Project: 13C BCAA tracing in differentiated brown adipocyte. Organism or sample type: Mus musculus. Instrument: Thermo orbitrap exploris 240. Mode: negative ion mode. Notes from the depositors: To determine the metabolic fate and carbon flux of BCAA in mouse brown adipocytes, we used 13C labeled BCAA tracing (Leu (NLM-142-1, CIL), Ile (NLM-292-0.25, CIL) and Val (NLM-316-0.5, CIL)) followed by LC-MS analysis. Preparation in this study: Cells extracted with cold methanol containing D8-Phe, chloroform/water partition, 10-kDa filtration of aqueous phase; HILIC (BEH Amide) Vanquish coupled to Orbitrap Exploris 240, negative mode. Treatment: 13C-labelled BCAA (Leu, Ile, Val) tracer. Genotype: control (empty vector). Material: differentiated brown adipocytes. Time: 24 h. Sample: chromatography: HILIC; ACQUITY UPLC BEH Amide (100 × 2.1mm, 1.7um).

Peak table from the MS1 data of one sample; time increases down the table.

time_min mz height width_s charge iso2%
5.97 203.0742 1.9e5 4 - -
5.97 438.9044 1.9e5 3 - -
5.97 97.9773 1.7e5 3 - -
5.97 203.0866 1.6e5 4 - -
5.97 160.9933 1.5e5 5 - -
5.97 834.7769 1.4e5 3 - -
5.97 606.8637 1.4e5 5 - -
5.97 258.9641 1.3e5 3 - -
5.97 212.9574 9.9e4 5 - -
5.97 746.8319 9.8e4 3 - -
5.97 412.9073 9.4e4 4 - -
5.97 143.9704 9.3e4 5 - -
5.97 171.0066 9.1e4 5 - -
5.97 214.0488 8.5e4 6 - -
5.97 88.2370 8.1e4 3 - -
5.97 256.9473 8.0e4 4 - -
5.97 652.8527 7.3e4 3 - -
5.99 238.9940 2.1e5 6 - -
5.99 137.9963 1.7e5 9 - -
5.99 416.0218 1.3e5 35 - -
5.99 786.7674 1.3e5 7 - -
5.99 690.7892 1.1e5 7 - -
5.99 394.8954 8.8e4 5 - -
5.99 412.9569 8.2e4 6 - -
5.99 216.0280 7.9e4 6 - -
5.99 884.7434 7.7e4 5 - -
6.00 179.0381 1.0e6 3 - -
6.00 294.9031 8.6e5 9 1 -
6.00 392.8797 7.4e5 9 - -
6.00 119.0171 6.1e5 3 - -
6.00 394.8777 1.8e5 9 - -
6.00 237.0616 1.7e5 14 - -
6.00 182.0571 1.6e5 5 - -
6.00 688.7905 1.3e5 9 - -
6.00 129.0194 1.2e5 7 - -
6.00 172.0726 1.0e5 5 - -
6.00 265.0749 8.8e4 8 - -
6.00 147.0300 8.6e4 3 - -
6.00 111.0313 8.6e4 18 - -
6.02 158.9701 2.9e5 11 - -
6.02 492.8365 1.4e5 6 - -
6.02 590.8138 1.4e5 9 - -
6.03 135.0300 3.7e5 10 1 -
6.03 350.8689 2.5e5 6 - -
6.03 394.8590 1.8e5 5 - -
6.03 432.8150 1.5e5 5 - -
6.03 448.8464 1.3e5 5 - -
6.03 160.9493 1.0e5 5 - -
6.03 296.8824 1.0e5 6 - -
6.03 530.7922 9.5e4 4 - -
6.05 120.0294 4.2e5 9 1 -
6.05 252.8925 3.3e5 6 - -
6.05 334.8384 2.3e5 5 - -
6.05 236.8612 2.2e5 7 - -
6.06 217.0030 5.2e5 23 - -
6.06 292.0611 3.5e5 7 1 10
6.06 171.0662 7.6e4 6 - -
6.07 155.0018 5.4e5 8 - -
6.07 227.0674 3.9e5 6 1 9
6.07 474.8831 7.8e4 7 - -
6.09 162.9398 1.5e5 12 - -
6.09 334.8958 1.5e5 8 - -
6.09 376.9057 1.4e5 8 1 23
6.09 318.8644 1.2e5 8 - -
6.09 432.8724 7.5e4 7 - -
6.09 96.9698 7.3e4 20 - -
6.10 236.9186 2.3e5 9 - -
6.10 193.0717 1.6e5 4 - -
6.10 114.9363 7.6e4 20 - -
6.12 182.0319 2.6e5 4 - -
6.12 278.9292 2.4e5 10 1 15
6.12 220.8872 1.1e5 9 - -
6.13 515.1026 1.9e5 4 1 22
6.14 302.8905 7.8e4 10 - -
6.14 416.8984 7.3e4 8 - -
6.16 360.9317 1.4e5 11 1 14
6.16 318.9218 1.4e5 10 - -
6.17 179.0381 1.0e5 12 - -
6.19 442.9351 7.8e4 10 - -
6.20 117.0194 1.6e5 23 1 -
6.20 400.9244 8.6e4 10 - -
6.21 103.0037 3.1e5 6 1 8
6.21 262.9552 2.9e5 11 1 9
6.21 220.9446 1.9e5 11 - -
6.21 149.0455 1.3e5 4 - -
6.21 166.0621 8.7e4 6 - -
6.21 500.6575 8.0e4 4 2 -
6.23 155.0018 5.9e5 10 - -
6.23 172.9579 2.6e5 18 - -
6.23 172.0251 2.0e5 3 - -
6.23 344.9577 2.0e5 8 1 8
6.23 302.9478 1.6e5 9 - -
6.23 251.0773 1.1e5 6 - -
6.23 360.9891 1.1e5 9 - -
6.23 278.9865 8.1e4 11 - -
6.24 426.9611 1.3e5 8 1 -
6.24 101.9809 8.6e4 11 - -
6.26 143.9914 2.1e5 10 - -
6.26 387.0258 1.3e5 7 - -
6.26 384.9504 1.2e5 8 - -
